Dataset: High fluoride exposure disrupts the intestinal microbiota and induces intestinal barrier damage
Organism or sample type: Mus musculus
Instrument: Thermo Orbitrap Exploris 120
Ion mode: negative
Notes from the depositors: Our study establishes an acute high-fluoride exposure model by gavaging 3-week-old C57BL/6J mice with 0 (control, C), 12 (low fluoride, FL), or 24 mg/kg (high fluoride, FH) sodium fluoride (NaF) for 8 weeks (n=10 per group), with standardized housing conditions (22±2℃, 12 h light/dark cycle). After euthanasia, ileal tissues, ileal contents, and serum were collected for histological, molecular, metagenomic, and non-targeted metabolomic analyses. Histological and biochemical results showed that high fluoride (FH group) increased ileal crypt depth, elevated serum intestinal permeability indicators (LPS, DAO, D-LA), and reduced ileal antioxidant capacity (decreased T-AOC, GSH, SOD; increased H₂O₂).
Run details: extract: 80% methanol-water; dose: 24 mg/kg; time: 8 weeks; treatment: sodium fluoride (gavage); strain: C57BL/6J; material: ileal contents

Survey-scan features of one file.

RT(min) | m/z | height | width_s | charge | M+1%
0.84 | 112.9854 | 1.7e6 | 11 | - | -
0.85 | 339.8967 | 5.1e5 | 9 | - | -
0.86 | 341.8935 | 4.4e5 | 9 | - | -
0.86 | 180.8993 | 4.1e5 | 7 | - | -
0.88 | 87.0086 | 2.9e6 | 21 | - | -
0.89 | 241.0019 | 6.1e5 | 6 | - | -
0.90 | 224.0230 | 4.1e5 | 3 | - | -
0.91 | 75.0086 | 2.4e6 | 4 | - | -
0.91 | 183.8479 | 4.4e5 | 4 | - | -
0.91 | 190.9280 | 9.9e5 | 6 | - | -
0.92 | 254.9811 | 1.5e6 | 3 | 1 | 8
0.92 | 617.1537 | 7.9e5 | 10 | 1 | 25
0.92 | 235.9256 | 7.8e5 | 6 | - | -
0.92 | 146.9383 | 4.5e5 | 5 | - | -
0.92 | 650.2128 | 4.2e5 | 10 | - | -
0.92 | 607.1714 | 8.5e5 | 2 | 1 | 18
0.92 | 503.1605 | 7.1e5 | 12 | - | -
0.92 | 601.1283 | 6.4e5 | 3 | 1 | 24
0.93 | 126.9526 | 1.2e6 | 4 | - | -
0.93 | 280.0512 | 3.9e5 | 2 | - | -
0.93 | 203.0669 | 3.3e6 | 2 | 1 | 7
0.93 | 242.0777 | 2.1e6 | 2 | 1 | 10
0.93 | 150.0418 | 1.5e6 | 1 | - | -
0.93 | 288.0831 | 1.4e6 | 2 | - | -
0.93 | 262.0014 | 1.1e6 | 2 | - | -
0.93 | 278.0543 | 1.0e6 | 2 | - | -
0.93 | 519.1560 | 5.8e5 | 3 | - | -
0.93 | 251.9727 | 4.3e5 | 2 | - | -
0.93 | 236.0772 | 9.3e5 | 2 | - | -
0.94 | 217.0826 | 2.3e6 | 3 | 1 | 11
0.94 | 593.1924 | 1.7e6 | 2 | 1 | 25
0.94 | 271.0314 | 9.6e5 | 1 | - | -
0.94 | 605.1924 | 7.2e5 | 2 | 1 | 27
0.94 | 665.2128 | 7.0e5 | 2 | 1 | 34
0.94 | 187.1084 | 6.2e5 | 2 | - | -
0.94 | 301.9986 | 4.7e5 | 3 | - | -
0.94 | 284.1246 | 4.2e5 | 2 | - | -
0.94 | 269.0872 | 2.7e6 | 3 | - | -
0.94 | 873.2717 | 1.8e6 | 2 | 1 | 33
0.94 | 347.0726 | 1.5e6 | 2 | - | -
0.94 | 755.2449 | 1.5e6 | 2 | 1 | 37
0.94 | 271.0059 | 1.5e6 | 1 | - | -
0.94 | 261.0723 | 1.2e6 | 2 | - | -
0.94 | 272.0881 | 1.1e6 | 2 | - | -
0.94 | 231.0982 | 1.0e6 | 2 | - | -
0.94 | 332.1092 | 1.0e6 | 2 | - | -
0.94 | 337.0780 | 9.7e5 | 1 | 1 | 29
0.94 | 330.1299 | 8.4e5 | 2 | - | -
0.94 | 671.1885 | 8.3e5 | 2 | 1 | 33
0.94 | 145.0139 | 8.2e5 | 2 | - | -
0.94 | 217.1189 | 7.5e5 | 2 | - | -
0.94 | 256.0935 | 7.3e5 | 2 | - | -
0.94 | 237.0613 | 7.2e5 | 2 | - | -
0.94 | 295.0595 | 6.4e5 | 2 | - | -
0.94 | 229.0825 | 5.5e5 | 2 | - | -
0.94 | 278.1238 | 5.2e5 | 2 | - | -
0.94 | 259.0567 | 5.2e5 | 1 | - | -
0.94 | 176.0561 | 5.0e5 | 2 | - | -
0.94 | 163.0609 | 5.0e5 | 2 | - | -
0.94 | 325.1134 | 4.9e5 | 2 | - | -
0.94 | 863.2416 | 4.8e5 | 2 | - | -
0.94 | 252.0179 | 4.7e5 | 2 | - | -
0.94 | 371.0216 | 4.6e5 | 2 | - | -
0.94 | 192.0332 | 4.6e5 | 2 | - | -
0.94 | 827.2652 | 4.5e5 | 3 | - | -
0.94 | 430.1570 | 4.4e5 | 2 | - | -
0.94 | 124.0149 | 4.3e5 | 2 | - | -
0.94 | 368.0216 | 4.2e5 | 2 | - | -
0.94 | 353.0717 | 4.2e5 | 1 | - | -
0.94 | 431.1402 | 4.1e5 | 3 | - | -
0.94 | 206.9965 | 4.0e5 | 2 | - | -
0.94 | 387.1507 | 4.0e5 | 2 | - | -
0.94 | 603.1769 | 4.0e5 | 2 | - | -
0.94 | 314.0732 | 3.9e5 | 2 | - | -
0.94 | 271.1030 | 3.9e5 | 3 | - | -
0.95 | 411.0897 | 3.5e6 | 1 | 1 | 18
0.95 | 275.0879 | 2.4e6 | 2 | 1 | 9
0.95 | 427.1085 | 2.3e6 | 2 | 1 | 16
0.95 | 204.0873 | 2.2e6 | 2 | - | -
0.95 | 135.0310 | 2.1e6 | 2 | - | -
0.95 | 271.9900 | 2.1e6 | 2 | - | -
0.95 | 794.2560 | 2.0e6 | 2 | 1 | 42
0.95 | 195.0331 | 1.9e6 | 2 | - | -
0.95 | 173.0088 | 1.9e6 | 2 | - | -
0.95 | 231.0617 | 1.6e6 | 2 | - | -
0.95 | 203.0193 | 1.5e6 | 1 | - | -
0.95 | 833.2413 | 1.4e6 | 2 | 1 | 43
0.95 | 148.0434 | 1.4e6 | 2 | - | -
0.95 | 458.1151 | 1.4e6 | 1 | - | -
0.95 | 316.1143 | 1.4e6 | 2 | - | -
0.95 | 218.0666 | 1.4e6 | 2 | - | -
0.95 | 180.0333 | 1.3e6 | 1 | - | -
0.95 | 174.0404 | 1.3e6 | 1 | - | -
0.95 | 450.1178 | 1.3e6 | 1 | 1 | 42
0.95 | 249.0070 | 1.2e6 | 2 | - | -
0.95 | 296.0631 | 1.2e6 | 2 | - | -
0.95 | 186.0404 | 1.2e6 | 2 | - | -
0.95 | 245.1138 | 1.2e6 | 2 | - | -
0.95 | 374.0766 | 1.1e6 | 1 | 1 | 24
0.95 | 419.1049 | 1.1e6 | 1 | - | -
0.95 | 187.0721 | 1.1e6 | 2 | - | -
0.95 | 187.0415 | 1.1e6 | 2 | - | -
0.95 | 197.9896 | 1.0e6 | 1 | - | -
0.95 | 216.0509 | 1.0e6 | 1 | - | -
0.95 | 264.9879 | 9.8e5 | 2 | - | -
0.95 | 632.2035 | 9.6e5 | 2 | - | -
0.95 | 201.0376 | 9.1e5 | 2 | - | -
0.95 | 247.0930 | 9.0e5 | 1 | - | -
0.95 | 444.1365 | 8.7e5 | 2 | 1 | 21
0.95 | 495.1460 | 8.6e5 | 1 | - | -
0.95 | 322.0457 | 8.4e5 | 2 | - | -
0.95 | 209.0121 | 8.3e5 | 1 | - | -
0.95 | 185.0564 | 8.3e5 | 2 | - | -
0.95 | 158.0455 | 8.0e5 | 2 | - | -
0.95 | 292.0349 | 7.9e5 | 2 | - | -
0.95 | 245.0774 | 7.8e5 | 2 | - | -
0.95 | 319.0539 | 7.3e5 | 1 | - | -
0.95 | 122.0245 | 7.2e5 | 2 | - | -
0.95 | 234.0074 | 7.1e5 | 2 | - | -
0.95 | 116.0351 | 6.9e5 | 3 | - | -
0.95 | 534.1566 | 6.9e5 | 1 | - | -
0.95 | 299.0369 | 6.7e5 | 2 | - | -
0.95 | 595.1367 | 6.6e5 | 1 | - | -
0.95 | 311.0007 | 6.5e5 | 5 | - | -
0.95 | 490.1420 | 5.9e5 | 2 | - | -
0.95 | 168.0179 | 5.7e5 | 2 | - | -
0.95 | 147.0296 | 5.7e5 | 2 | - | -
0.95 | 216.0986 | 5.7e5 | 2 | - | -
0.95 | 232.0457 | 5.5e5 | 1 | - | -
0.95 | 342.0680 | 5.4e5 | 1 | - | -
0.95 | 329.1096 | 5.3e5 | 2 | - | -
0.95 | 432.1247 | 5.3e5 | 1 | - | -
0.95 | 299.0007 | 5.3e5 | 2 | - | -
0.95 | 231.9672 | 5.2e5 | 2 | - | -
0.95 | 221.0121 | 5.1e5 | 2 | - | -
0.95 | 612.1641 | 4.9e5 | 1 | - | -
0.95 | 236.0230 | 4.9e5 | 1 | - | -
0.95 | 402.1147 | 4.9e5 | 1 | - | -
0.95 | 322.1137 | 4.8e5 | 2 | - | -
0.95 | 200.0560 | 4.8e5 | 2 | - | -
0.95 | 346.1245 | 4.6e5 | 2 | - | -
0.95 | 307.0600 | 4.6e5 | 2 | - | -
0.95 | 208.0445 | 4.5e5 | 1 | - | -
0.95 | 390.1144 | 4.5e5 | 2 | - | -
0.95 | 355.1248 | 4.4e5 | 2 | - | -
0.95 | 253.0384 | 4.4e5 | 2 | - | -
0.95 | 115.0035 | 4.3e5 | 2 | - | -
0.95 | 177.0765 | 4.2e5 | 2 | - | -
0.95 | 589.1613 | 4.2e5 | 2 | - | -
0.95 | 304.1143 | 4.1e5 | 2 | - | -
0.95 | 209.0563 | 4.1e5 | 1 | - | -
0.95 | 215.0669 | 4.1e5 | 2 | - | -
0.95 | 264.0733 | 4.0e5 | 1 | - | -
0.95 | 459.0446 | 4.0e5 | 1 | - | -
0.95 | 219.0508 | 3.9e5 | 2 | - | -
0.95 | 385.1106 | 3.9e5 | 1 | - | -
0.95 | 445.1559 | 3.9e5 | 2 | - | -
0.95 | 257.0774 | 1.4e6 | 2 | - | -
0.95 | 280.0683 | 7.2e5 | 2 | - | -
0.95 | 190.0718 | 6.7e5 | 2 | - | -
0.95 | 956.3087 | 6.3e5 | 1 | - | -
0.95 | 236.0595 | 6.3e5 | 2 | - | -
0.95 | 312.0541 | 6.2e5 | 2 | 1 | 25
0.95 | 189.0400 | 5.7e5 | 2 | - | -
0.95 | 183.0157 | 4.9e5 | 2 | - | -
0.95 | 202.0717 | 4.9e5 | 2 | - | -
0.95 | 173.0563 | 4.7e5 | 3 | - | -
0.95 | 573.1789 | 4.3e5 | 2 | - | -
0.95 | 204.0508 | 4.0e5 | 1 | - | -
0.95 | 300.0832 | 3.9e5 | 2 | - | -
0.96 | 308.0987 | 1.5e6 | 3 | 1 | 15
0.96 | 217.0351 | 8.9e5 | 5 | - | -
0.96 | 328.0892 | 6.9e5 | 1 | - | -
0.96 | 240.0483 | 5.4e5 | 2 | - | -
0.96 | 321.0745 | 4.8e5 | 3 | - | -
0.96 | 354.0423 | 4.5e5 | 7 | - | -
0.96 | 172.0612 | 4.0e5 | 2 | - | -
0.96 | 341.0284 | 3.9e5 | 2 | - | -
0.96 | 404.1300 | 2.6e6 | 2 | 1 | 16
0.96 | 306.0572 | 1.7e6 | 3 | - | -
0.96 | 133.0504 | 4.5e5 | 3 | - | -
0.97 | 188.9488 | 5.6e5 | 3 | - | -
0.97 | 356.1203 | 4.9e5 | 3 | - | -
0.97 | 434.1173 | 4.1e5 | 1 | - | -
0.97 | 395.1312 | 7.3e5 | 2 | 1 | 17
0.97 | 159.0295 | 5.2e5 | 4 | - | -
0.98 | 302.0654 | 1.0e6 | 2 | - | -
0.99 | 447.1623 | 9.1e5 | 2 | 1 | 29
0.99 | 424.1350 | 5.3e5 | 3 | 1 | 25
0.99 | 248.0534 | 1.2e6 | 4 | - | -
0.99 | 274.1038 | 9.2e5 | 3 | 1 | 11
0.99 | 286.1038 | 5.5e5 | 3 | - | -
0.99 | 301.0495 | 4.4e5 | 6 | - | -
1.00 | 461.0643 | 2.5e6 | 3 | 1 | 22
1.00 | 451.0355 | 2.1e6 | 3 | 1 | 25
1.00 | 542.2134 | 9.5e5 | 2 | 1 | 33
1.00 | 399.0954 | 9.2e5 | 3 | - | -
1.00 | 216.0430 | 8.1e5 | 2 | - | -
1.00 | 776.1982 | 7.1e5 | 2 | 1 | 50
1.00 | 163.0397 | 5.8e5 | 3 | - | -
